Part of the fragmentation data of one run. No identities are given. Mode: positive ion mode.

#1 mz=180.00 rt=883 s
m/z	abundance
108.0844	100
138.9632	28

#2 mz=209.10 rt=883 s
m/z	abundance
190.9354	100
167.9138	94
149.0979	59
107.0465	50
93.0692	48
79.0539	43

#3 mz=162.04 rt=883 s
m/z	abundance
73.0279	100
116.0701	55
57.9319	17
88.0793	9
130.0683	8
144.0669	6
99.9690	5
77.0388	4
70.0657	3
143.9594	3
115.9619	3
98.9604	2
72.0410	2

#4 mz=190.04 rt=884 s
m/z	abundance
147.1087	100
160.1070	78
74.9353	54

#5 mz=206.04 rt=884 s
m/z	abundance
124.0846	100
123.0783	85
160.0931	65

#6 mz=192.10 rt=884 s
m/z	abundance
64.9237	100

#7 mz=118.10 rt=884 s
m/z	abundance
58.0644	100
59.0719	20
76.9306	15
59.9302	15
72.9364	10
61.9286	8
89.9326	6
55.9347	4
57.9308	2

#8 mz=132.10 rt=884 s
m/z	abundance
62.9297	100
103.9569	42
72.9340	3

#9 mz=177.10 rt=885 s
m/z	abundance
149.0233	100
135.9251	67
94.8962	60
55.0531	47
115.0577	34
93.0682	25
65.0324	17
59.9305	12
59.0484	12
122.8975	12
81.0684	9
77.0326	9
135.1116	6
57.9356	4

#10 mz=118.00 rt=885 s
m/z	abundance
58.0645	100
59.0737	27
59.9294	21
61.9261	19
76.9317	9
72.9397	7
98.9627	6
76.9412	2
57.9373	2

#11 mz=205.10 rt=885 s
m/z	abundance
123.0813	100
149.0244	20
93.0674	18
115.9672	17
175.0832	17
163.1113	12
109.0972	10
187.0670	9
147.0805	4
133.0700	4

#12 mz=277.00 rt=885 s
m/z	abundance
235.1723	100
95.0876	79
259.1693	79
179.1001	65
209.9381	47
83.0831	45
79.0536	43
256.0156	26
55.0538	24
67.0530	13
57.0676	12

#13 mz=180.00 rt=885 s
m/z	abundance
134.0717	100
67.0565	71

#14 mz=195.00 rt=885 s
m/z	abundance
121.0284	100
167.0682	97
95.0489	93
149.0585	54
77.0401	53
163.0751	50
93.0328	26
51.0247	9
65.0395	8
81.0639	7
163.0832	6
139.0439	6
55.0522	5

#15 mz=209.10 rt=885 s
m/z	abundance
149.0945	100
167.9167	53
79.0527	36
132.9105	24
121.1006	23
109.1002	21

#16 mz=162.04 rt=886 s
m/z	abundance
73.0267	100
116.0661	48
70.0641	25
58.9414	25
98.9574	20
116.0840	17
144.0671	10
146.0946	5
99.9685	4
98.9640	4
79.0572	4
72.0423	3

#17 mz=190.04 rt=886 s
m/z	abundance
148.9724	100

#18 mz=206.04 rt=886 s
m/z	abundance
124.0800	100
160.0965	52
70.0631	23
123.0800	15

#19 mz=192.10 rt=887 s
m/z	abundance
192.1421	100
192.1695	25

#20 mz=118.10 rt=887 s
m/z	abundance
58.0643	100
59.0723	28
72.9369	21
59.9289	18
76.9314	11
61.9289	9
76.9390	6
89.9404	6

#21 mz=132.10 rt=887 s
m/z	abundance
62.9285	100
103.9529	45
90.9047	16
79.0553	10
89.9305	5

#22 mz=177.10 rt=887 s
m/z	abundance
135.9247	100
149.0217	98
94.8990	48
121.0223	34
107.0883	27
115.0563	17
149.0350	13
96.9578	10
91.0504	10

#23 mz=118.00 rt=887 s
m/z	abundance
58.0659	100
59.0737	27
76.9325	25
59.9298	16
89.9353	11
71.9268	9
72.9383	7
61.9265	6
56.0470	4
55.9340	3

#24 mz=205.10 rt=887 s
m/z	abundance
123.0793	100
149.0251	14
109.1025	10
149.1352	7
135.1232	7
149.0177	5
117.9603	2

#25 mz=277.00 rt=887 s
m/z	abundance
93.0702	100
83.0826	63
235.1725	53
209.9343	50
256.0204	28
126.0195	19

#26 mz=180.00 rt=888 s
m/z	abundance
116.0563	100
73.0287	53

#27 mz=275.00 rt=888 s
m/z	abundance
257.1749	100
162.9461	93
118.9209	76
112.9938	71
240.1011	55
184.0686	53
166.0610	52
125.0077	51
171.1055	50
184.0743	35
229.1954	31
193.1267	28
192.9592	25
136.9248	24
125.1061	23
93.0642	20
163.9481	20
104.1083	18
130.0785	17
56.9652	17
104.1003	16
67.0531	13
56.0483	11
119.0813	11
112.0115	11
81.0736	9
135.9255	9
215.8606	7

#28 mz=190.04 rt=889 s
m/z	abundance
190.1638	100

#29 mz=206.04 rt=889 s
m/z	abundance
124.0818	100

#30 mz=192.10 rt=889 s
m/z	abundance
148.9747	100

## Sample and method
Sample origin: Mus musculus
Instrument: ABI Sciex 5600 TripleTOF
Preparation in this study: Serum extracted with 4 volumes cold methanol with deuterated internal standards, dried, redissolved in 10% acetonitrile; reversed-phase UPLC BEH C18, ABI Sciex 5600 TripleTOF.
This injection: genotype: Ahr heterozygous (Ahr+/-); material: serum; treatment: none (chow diet); chromatography: Reversed phase; ACQUITY UPLC BEH C18 (100 x 2.1mm,1.7um)
Title: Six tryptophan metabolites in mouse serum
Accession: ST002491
